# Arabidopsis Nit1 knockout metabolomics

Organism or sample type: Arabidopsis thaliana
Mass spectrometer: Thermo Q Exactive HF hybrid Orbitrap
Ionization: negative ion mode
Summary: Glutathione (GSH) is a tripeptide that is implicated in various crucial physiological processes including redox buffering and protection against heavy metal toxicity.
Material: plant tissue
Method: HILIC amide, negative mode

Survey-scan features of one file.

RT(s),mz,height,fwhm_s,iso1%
458,133.066,1.9e6,4,-
458,357.083,1.8e6,2,16
458,172.024,1.7e6,4,-
458,295.067,1.6e6,4,-
458,209.045,1.1e6,2,-
458,216.051,1.0e6,2,-
458,189.076,1.0e6,3,-
458,142.050,1.0e6,3,-
458,325.078,1.0e6,4,-
458,499.167,9.3e5,3,-
458,414.068,9.0e5,3,-
458,158.081,8.8e5,3,-
458,392.120,8.0e5,3,-
458,439.040,7.5e5,5,-
458,383.099,6.9e5,2,-
458,167.020,6.1e5,4,-
458,501.089,5.8e5,2,-
458,361.068,5.4e5,4,70
458,289.020,5.1e5,2,-
458,339.094,4.4e5,2,-
458,723.142,4.2e5,3,26
458,216.087,4.1e5,3,-
458,313.018,3.9e5,4,-
458,339.109,3.4e5,2,-
458,241.072,3.4e5,2,-
458,147.065,3.1e5,3,-
458,174.040,3.0e5,3,-
458,158.045,3.0e5,3,-
458,144.065,3.0e5,2,-
458,177.888,2.8e5,4,-
458,175.661,2.8e5,4,-
458,313.093,2.6e5,2,-
458,206.082,2.4e5,2,-
458,440.034,2.4e5,2,-
458,252.996,7.4e5,4,-
458,339.072,2.6e5,3,-
459,85.028,2.4e6,2,-
459,352.060,3.6e5,3,-
459,321.047,3.3e5,3,-
459,367.052,3.0e5,4,-
